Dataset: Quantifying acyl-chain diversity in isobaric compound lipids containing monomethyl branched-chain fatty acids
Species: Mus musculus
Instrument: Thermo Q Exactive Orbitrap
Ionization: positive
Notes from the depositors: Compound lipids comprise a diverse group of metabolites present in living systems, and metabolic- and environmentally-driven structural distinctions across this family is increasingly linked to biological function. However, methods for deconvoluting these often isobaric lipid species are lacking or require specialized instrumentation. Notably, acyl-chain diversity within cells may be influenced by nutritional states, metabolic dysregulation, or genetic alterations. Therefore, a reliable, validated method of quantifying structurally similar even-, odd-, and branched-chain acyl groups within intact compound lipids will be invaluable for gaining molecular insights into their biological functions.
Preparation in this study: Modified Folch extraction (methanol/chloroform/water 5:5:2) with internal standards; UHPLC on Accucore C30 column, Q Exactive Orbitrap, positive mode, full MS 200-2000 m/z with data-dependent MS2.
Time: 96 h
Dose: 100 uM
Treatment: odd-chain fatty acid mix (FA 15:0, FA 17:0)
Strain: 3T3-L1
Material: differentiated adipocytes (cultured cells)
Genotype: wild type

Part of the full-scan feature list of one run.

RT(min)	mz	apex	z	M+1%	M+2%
25.05	419.315	7.9e5	-	-	-
25.07	589.518	4.2e6	1	39	-
25.07	860.682	2.9e6	-	-	-
25.07	860.699	1.8e6	-	-	-
25.08	1656.427	3.1e6	1	117	86
25.08	1651.470	2.1e6	1	89	43
25.08	901.725	1.5e6	1	79	-
25.08	521.492	1.0e6	-	-	-
25.08	1678.490	7.8e5	-	-	-
25.08	533.492	6.6e5	-	-	-
25.09	855.683	3.5e6	1	61	31
25.09	804.742	1.1e6	-	-	-
25.11	208.687	1.7e6	-	-	-
25.11	208.938	9.8e5	-	-	-
25.12	1630.413	3.7e6	1	109	63
25.12	817.727	2.3e6	-	-	-
25.12	311.257	5.8e5	-	-	-
25.14	700.626	1.1e6	-	-	-
25.14	841.749	6.8e5	-	-	-
25.15	1605.399	4.1e6	1	65	-
25.15	1599.443	4.1e6	1	105	57
25.15	1625.456	3.4e6	1	109	50
25.15	547.472	3.3e6	1	47	-
25.15	791.712	1.9e6	-	-	-
25.15	881.826	1.6e6	-	-	-
25.15	202.183	1.4e6	-	-	-
25.15	202.434	7.6e5	-	-	-
25.17	806.723	3.8e6	-	-	-
25.17	792.708	2.9e6	-	-	-
25.17	818.727	2.7e6	1	56	-
25.17	521.456	2.3e6	1	45	-
25.17	780.706	1.9e6	-	-	-
25.18	1573.425	1.6e6	1	59	-
25.18	896.825	8.0e5	-	-	-
25.19	1578.384	1.8e6	1	104	-
25.19	551.503	1.7e6	1	51	-
25.21	787.677	4.0e6	1	62	20
25.21	829.666	3.2e6	1	64	-
25.21	1604.398	3.1e6	-	-	-
25.21	816.703	9.1e5	-	-	-
25.21	1607.405	8.5e5	-	-	-
25.21	870.813	8.3e5	-	-	-
25.22	839.789	3.5e6	1	39	-
25.22	753.714	6.8e5	-	-	-
25.22	495.440	6.3e5	-	-	-
25.22	508.480	5.6e5	-	-	-
25.25	803.653	9.3e5	-	-	-
25.26	950.814	2.1e6	1	76	-
25.26	778.729	2.0e6	1	63	-
25.26	891.739	1.9e6	-	-	-
25.26	752.712	1.5e6	-	-	-
25.26	881.698	8.0e5	-	-	-
25.26	889.723	5.9e5	-	-	-
25.26	533.456	5.8e5	-	-	-
25.26	481.461	5.4e5	-	-	-
25.28	790.726	1.7e6	1	64	-
25.28	507.476	1.1e6	-	-	-
25.28	764.710	1.1e6	1	48	-
25.28	854.762	5.2e5	-	-	-
25.28	1682.443	4.4e5	1	145	-
25.28	534.453	4.0e5	-	-	-
25.29	436.341	2.6e6	1	29	-
25.29	479.392	2.6e6	1	22	-
25.29	280.162	1.1e6	-	-	-
25.29	509.492	7.4e5	-	-	-
25.29	507.440	4.9e5	-	-	-
25.29	917.756	4.1e5	-	-	-
25.29	894.792	3.9e5	-	-	-
25.31	492.404	3.5e6	1	37	-
25.31	450.357	1.6e6	1	28	-
25.31	413.265	1.2e6	1	21	-
25.31	1644.427	4.7e5	-	-	-
25.31	573.487	4.6e5	-	-	-
25.31	453.429	4.2e5	-	-	-
25.32	929.755	1.9e6	1	69	25
25.32	919.714	6.0e5	-	-	-
25.32	829.715	4.7e5	-	-	-
25.34	954.848	1.1e6	1	61	-
25.34	940.828	8.8e5	1	62	-
25.34	1671.448	6.8e5	-	-	-
25.34	1696.458	6.0e5	-	-	-
25.34	994.879	5.0e5	1	87	-
25.34	962.817	3.8e5	-	-	-
25.35	877.727	2.3e6	1	59	-
25.35	895.713	2.3e6	1	56	-
25.35	942.847	1.5e6	1	65	-
25.35	968.862	1.5e6	1	79	-
25.35	906.790	1.4e6	-	-	-
25.35	907.794	1.4e6	-	-	-
25.35	521.492	6.5e5	-	-	-
25.35	1698.462	4.0e5	-	-	-
25.36	868.775	3.6e6	1	64	25
25.36	874.856	1.7e6	-	-	-
25.36	1736.489	1.5e6	1	119	85
25.36	956.862	1.3e6	1	70	-
25.36	982.878	9.4e5	1	80	-
25.36	466.379	3.7e5	-	-	-
25.38	798.745	2.3e6	-	-	-
25.38	915.817	1.6e6	-	-	-
25.38	858.759	9.1e5	-	-	-
